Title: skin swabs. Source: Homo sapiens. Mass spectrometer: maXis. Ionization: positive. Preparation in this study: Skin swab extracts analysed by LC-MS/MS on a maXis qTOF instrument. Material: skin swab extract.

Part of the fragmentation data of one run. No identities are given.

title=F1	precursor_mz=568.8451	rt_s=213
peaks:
89.0593 [17]
103.0406 [10]
125.0969 [8]
130.0802 [9]
131.0706 [15]
133.0847 [100]
155.0987 [8]
177.1121 [56]
177.1764 [8]
186.1172 [7]
221.1398 [48]
232.1333 [14]
243.1535 [13]
252.1649 [21]
265.1643 [12]
276.1677 [8]
298.1907 [8]
383.2185 [7]
397.2520 [8]
560.3331 [9]
567.3042 [12]
568.8531 [8]
$$$$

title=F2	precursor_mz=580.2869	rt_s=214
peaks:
89.0589 [43]
102.0702 [19]
124.0777 [15]
133.0877 [100]
177.1118 [79]
193.0534 [61]
201.1168 [13]
219.1267 [15]
221.1373 [38]
237.0709 [21]
239.1500 [25]
327.2027 [35]
341.1139 [13]
353.2108 [15]
360.0297 [13]
418.1136 [15]
563.2738 [48]
564.2729 [17]
568.8575 [41]
569.3535 [28]
571.8375 [14]
578.3839 [14]
$$$$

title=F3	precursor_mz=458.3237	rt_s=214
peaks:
103.0776 [52]
131.0714 [39]
161.1159 [46]
165.1260 [42]
177.1170 [64]
187.1320 [40]
205.1452 [67]
220.1540 [53]
256.1251 [46]
263.1508 [39]
285.1019 [51]
286.9252 [38]
299.0786 [43]
307.2148 [38]
327.1980 [42]
336.1723 [36]
339.2267 [38]
395.1530 [53]
411.2695 [38]
414.7704 [36]
436.6926 [47]
441.3012 [100]
$$$$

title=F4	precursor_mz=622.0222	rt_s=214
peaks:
89.0615 [8]
103.0808 [5]
133.0879 [10]
192.0660 [6]
196.0632 [6]
227.9316 [6]
232.9312 [6]
247.9342 [5]
274.9298 [5]
316.9383 [5]
381.2081 [5]
415.9608 [5]
476.0025 [5]
490.7108 [5]
500.3653 [6]
515.2352 [5]
540.0062 [8]
603.3834 [11]
604.3905 [8]
620.3725 [6]
620.4168 [22]
622.0258 [100]
$$$$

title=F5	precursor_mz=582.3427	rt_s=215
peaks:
87.0432 [11]
89.0617 [46]
107.0734 [13]
131.0067 [12]
133.0861 [100]
146.0911 [11]
147.0609 [10]
155.1030 [12]
177.1127 [85]
178.1151 [16]
199.1241 [14]
203.1351 [12]
219.1287 [20]
221.1364 [21]
244.1509 [10]
265.1660 [13]
325.1199 [10]
355.1712 [12]
376.2131 [12]
563.2645 [23]
564.2734 [13]
580.3473 [20]
$$$$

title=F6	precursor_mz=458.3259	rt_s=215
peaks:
89.0619 [16]
133.0857 [23]
147.1036 [36]
150.1255 [14]
168.0615 [20]
176.1385 [15]
193.1370 [17]
196.1448 [16]
219.1556 [33]
233.1416 [17]
237.1146 [17]
249.1667 [14]
321.9536 [14]
367.2468 [17]
393.2050 [14]
410.9163 [15]
417.1020 [16]
438.2306 [15]
441.3050 [100]
441.3993 [18]
442.3172 [18]
456.3113 [17]
$$$$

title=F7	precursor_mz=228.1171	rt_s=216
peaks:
109.0639 [100]
148.1200 [87]
156.1337 [55]
185.9644 [97]
187.0313 [70]
209.1064 [98]
$$$$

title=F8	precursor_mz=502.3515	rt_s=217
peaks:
101.0631 [16]
103.0780 [21]
133.0912 [21]
145.0522 [17]
147.0976 [14]
161.1227 [19]
197.0913 [14]
199.1773 [22]
205.1442 [17]
263.1766 [29]
297.1902 [13]
310.1375 [14]
311.1220 [17]
358.9984 [14]
384.2620 [15]
385.0938 [20]
427.2865 [14]
485.3307 [47]
486.1748 [15]
486.3329 [25]
500.3410 [21]
502.3586 [100]
$$$$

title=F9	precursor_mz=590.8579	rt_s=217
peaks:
87.0479 [22]
102.0698 [29]
103.0407 [25]
117.0896 [29]
133.0871 [70]
168.1365 [36]
177.1132 [100]
221.1436 [36]
230.1465 [24]
235.1122 [61]
263.1451 [24]
296.1966 [33]
309.1985 [30]
325.1334 [22]
341.1698 [22]
347.8893 [22]
396.8111 [24]
405.2461 [24]
439.9612 [25]
574.3563 [27]
583.6863 [37]
589.2916 [41]
$$$$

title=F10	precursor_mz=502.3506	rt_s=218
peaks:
101.0633 [12]
103.0774 [25]
117.0958 [11]
134.0920 [9]
143.1097 [11]
158.0884 [10]
191.1277 [15]
200.1345 [11]
205.1470 [11]
220.1633 [10]
228.1205 [30]
249.1811 [18]
273.6970 [10]
296.1864 [10]
407.8676 [9]
410.2852 [10]
427.2879 [11]
485.3320 [52]
486.3346 [14]
487.3311 [13]
500.3458 [18]
502.3571 [100]
$$$$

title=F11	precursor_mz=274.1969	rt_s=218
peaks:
114.0944 [9]
144.1391 [37]
168.0819 [12]
185.1392 [12]
187.9076 [9]
188.1311 [50]
189.1059 [19]
189.1390 [15]
228.1416 [13]
234.0545 [10]
239.1387 [13]
246.9220 [10]
274.2003 [100]
$$$$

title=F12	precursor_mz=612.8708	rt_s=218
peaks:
89.0601 [42]
113.0597 [33]
129.1045 [21]
131.0699 [29]
133.0872 [27]
147.0646 [49]
175.0984 [31]
177.1105 [100]
207.1153 [20]
210.1150 [19]
222.1425 [29]
243.1517 [22]
283.1871 [24]
288.1932 [18]
297.1960 [24]
353.2312 [21]
357.0275 [27]
428.2057 [22]
458.2758 [24]
610.3006 [20]
611.3405 [21]
612.8708 [20]
$$$$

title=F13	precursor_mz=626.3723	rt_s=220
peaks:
89.0616 [45]
133.0849 [100]
155.0989 [25]
161.0802 [23]
199.1255 [33]
217.1180 [35]
219.1218 [21]
221.1373 [37]
248.8317 [21]
279.1430 [21]
311.1974 [30]
315.2663 [22]
322.8644 [22]
419.1461 [25]
515.1985 [26]
612.8567 [24]
615.3634 [22]
615.6853 [30]
619.8626 [21]
623.1904 [21]
623.4088 [29]
624.3231 [39]
$$$$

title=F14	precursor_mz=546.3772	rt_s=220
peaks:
89.0597 [29]
101.0620 [16]
133.0871 [19]
178.1109 [19]
185.0288 [16]
205.1449 [19]
220.0929 [16]
228.1215 [40]
249.1676 [23]
263.1895 [17]
321.2377 [19]
455.0123 [16]
474.7481 [14]
499.3132 [17]
511.3598 [15]
528.3141 [15]
529.3618 [86]
530.3538 [39]
531.3640 [15]
544.1776 [14]
544.2565 [16]
546.3851 [100]
$$$$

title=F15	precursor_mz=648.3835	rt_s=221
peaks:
87.0436 [32]
89.0619 [56]
102.0690 [25]
103.0426 [26]
133.0845 [68]
161.1194 [51]
163.1170 [36]
177.1091 [100]
221.1346 [59]
235.1161 [23]
243.1506 [34]
255.0934 [32]
265.1650 [42]
280.9578 [22]
289.1661 [29]
386.1617 [25]
412.2326 [24]
437.2495 [22]
572.6579 [25]
600.4131 [23]
633.3214 [27]
646.4092 [24]
$$$$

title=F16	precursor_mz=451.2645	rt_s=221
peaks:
89.0593 [63]
111.0719 [16]
113.0635 [14]
133.0868 [100]
135.0900 [10]
146.0945 [18]
166.0916 [28]
168.1014 [30]
175.0908 [9]
176.1121 [13]
177.1122 [85]
178.1160 [21]
199.1290 [30]
214.0924 [10]
221.1324 [37]
228.1347 [11]
232.1339 [14]
241.1248 [11]
267.1756 [11]
307.1740 [15]
342.2454 [12]
435.2357 [10]
$$$$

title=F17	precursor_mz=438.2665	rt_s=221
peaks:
103.0394 [47]
124.0863 [42]
130.1206 [39]
133.0787 [41]
155.0973 [47]
177.1153 [39]
187.0309 [27]
187.0970 [31]
221.1352 [100]
223.1405 [25]
228.1264 [54]
243.1441 [45]
251.0742 [33]
259.0993 [30]
265.1661 [29]
283.1386 [38]
311.0823 [36]
327.2001 [29]
328.1154 [28]
415.2571 [26]
419.0533 [25]
427.2046 [46]
$$$$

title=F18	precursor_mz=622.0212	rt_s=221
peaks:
89.0555 [7]
111.0428 [7]
227.9284 [9]
227.9833 [7]
228.1204 [17]
228.9114 [14]
246.9161 [7]
271.9326 [7]
290.9265 [13]
293.9279 [9]
295.1084 [8]
319.2238 [9]
369.1269 [8]
393.9761 [8]
434.9664 [8]
436.2610 [9]
540.8216 [7]
549.2960 [8]
558.0159 [8]
583.8249 [14]
613.0194 [9]
622.0272 [100]
$$$$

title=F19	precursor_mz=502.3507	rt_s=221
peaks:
87.0463 [48]
101.0593 [33]
103.0374 [30]
133.0837 [25]
155.0896 [25]
163.1087 [24]
205.0994 [33]
212.0326 [26]
219.1515 [41]
228.1211 [41]
249.1656 [33]
261.1282 [25]
276.2064 [24]
287.1629 [34]
373.0857 [24]
380.2296 [24]
439.2052 [25]
458.8196 [27]
465.1868 [24]
485.3333 [100]
499.2848 [37]
502.3565 [31]
$$$$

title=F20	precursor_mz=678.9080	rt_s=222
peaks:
89.0569 [47]
117.0752 [15]
133.0865 [100]
176.0284 [17]
177.1135 [81]
193.0497 [34]
251.1052 [22]
257.1279 [19]
276.1533 [30]
286.0313 [15]
319.2218 [22]
334.9560 [16]
374.2274 [15]
399.7542 [15]
507.2870 [15]
509.9191 [17]
539.2617 [15]
541.9545 [21]
670.9222 [15]
672.4394 [21]
675.8993 [21]
677.3626 [39]
$$$$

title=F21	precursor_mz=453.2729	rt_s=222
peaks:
89.0618 [50]
89.0825 [11]
103.0405 [15]
117.0900 [21]
121.0845 [12]
133.0866 [100]
134.0826 [24]
168.1168 [20]
175.0975 [21]
177.1121 [27]
178.1202 [13]
192.0992 [11]
199.1216 [12]
205.1155 [12]
217.1074 [12]
218.9101 [13]
239.1157 [19]
274.1219 [15]
341.2355 [17]
353.2237 [11]
393.1995 [19]
437.2846 [14]
$$$$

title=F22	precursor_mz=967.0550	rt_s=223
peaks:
565.9673 [5]
677.9847 [5]
789.9902 [13]
922.0106 [100]
923.0166 [22]
923.9840 [4]
924.0156 [4]
$$$$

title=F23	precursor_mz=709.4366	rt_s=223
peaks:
88.0442 [20]
89.0583 [34]
124.0785 [24]
133.0870 [100]
177.1140 [30]
193.0480 [31]
237.0746 [29]
310.1311 [22]
325.1305 [36]
353.2156 [32]
362.2355 [20]
419.2312 [20]
526.5259 [19]
537.8487 [19]
574.3736 [22]
604.5146 [20]
627.2782 [20]
680.2358 [22]
700.9352 [84]
701.4293 [25]
707.7186 [25]
709.4363 [87]
$$$$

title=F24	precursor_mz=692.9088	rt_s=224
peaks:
87.0476 [22]
103.0387 [16]
117.0932 [29]
131.0676 [23]
133.0881 [100]
177.1118 [16]
221.1218 [20]
244.1501 [23]
265.1620 [17]
333.1890 [19]
351.1964 [16]
362.2575 [16]
371.2318 [16]
409.0136 [16]
419.2518 [39]
479.2584 [20]
494.2039 [16]
555.3315 [16]
573.3595 [18]
626.1767 [18]
648.3918 [18]
675.9984 [23]
$$$$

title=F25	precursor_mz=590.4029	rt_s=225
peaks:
87.0640 [10]
123.0993 [8]
133.0838 [8]
145.0835 [9]
147.1022 [29]
191.1050 [10]
191.1369 [10]
228.1152 [7]
228.9035 [11]
230.1356 [9]
245.0818 [9]
259.1122 [7]
311.2040 [7]
337.2188 [8]
369.1030 [12]
416.2809 [9]
571.4064 [8]
573.3818 [23]
574.3847 [8]
574.4216 [8]
579.8199 [11]
590.4078 [100]
$$$$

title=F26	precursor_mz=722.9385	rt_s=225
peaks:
89.0578 [32]
117.0968 [35]
133.0887 [100]
177.1145 [92]
199.1323 [36]
228.1209 [29]
265.1737 [25]
273.1120 [28]
283.1850 [24]
310.1219 [32]
311.2121 [30]
325.2607 [34]
376.9463 [29]
377.1535 [27]
397.8238 [26]
427.7646 [25]
432.2818 [24]
454.9713 [29]
550.9362 [24]
659.3829 [25]
663.4786 [25]
722.9426 [49]
$$$$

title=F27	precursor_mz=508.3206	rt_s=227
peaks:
87.0459 [5]
89.0597 [52]
131.0702 [7]
133.0861 [100]
144.0755 [5]
155.1001 [6]
175.0945 [8]
177.1101 [61]
178.1149 [5]
199.1254 [16]
210.1155 [10]
221.1409 [17]
237.1344 [7]
243.1531 [7]
265.1617 [8]
266.1643 [7]
274.1846 [5]
285.8500 [5]
327.1967 [5]
353.2169 [5]
501.2919 [6]
503.3038 [8]
$$$$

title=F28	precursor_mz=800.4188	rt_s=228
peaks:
144.0755 [12]
193.0519 [29]
199.1237 [14]
209.0907 [10]
237.0796 [14]
264.0782 [10]
271.0695 [12]
281.1077 [11]
289.0931 [16]
289.1189 [14]
361.2084 [12]
369.1620 [20]
401.0852 [10]
402.1604 [12]
418.2427 [10]
600.1609 [10]
655.2543 [10]
661.2534 [12]
670.9926 [10]
783.3964 [11]
797.5207 [11]
800.4283 [100]
$$$$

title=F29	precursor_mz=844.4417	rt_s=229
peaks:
89.0918 [8]
117.0884 [5]
133.0840 [13]
134.0898 [11]
193.0498 [59]
237.0763 [43]
247.1321 [5]
268.1728 [5]
281.1079 [18]
296.1877 [7]
302.1440 [7]
307.1196 [8]
441.2891 [7]
512.1501 [5]
538.2053 [6]
608.9478 [6]
701.1468 [5]
732.1762 [6]
807.4981 [6]
841.3395 [6]
842.4518 [6]
844.4494 [100]
$$$$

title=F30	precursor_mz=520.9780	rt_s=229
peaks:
89.0596 [35]
95.0108 [5]
102.0721 [11]
117.0898 [6]
124.0811 [14]
133.0865 [100]
134.0895 [6]
146.0943 [10]
155.0980 [20]
159.1011 [5]
175.0948 [11]
177.1107 [39]
178.1110 [5]
199.1238 [26]
221.1365 [18]
239.1501 [9]
265.1662 [17]
267.1731 [7]
284.1806 [5]
289.1141 [5]
309.1976 [8]
483.2954 [5]
$$$$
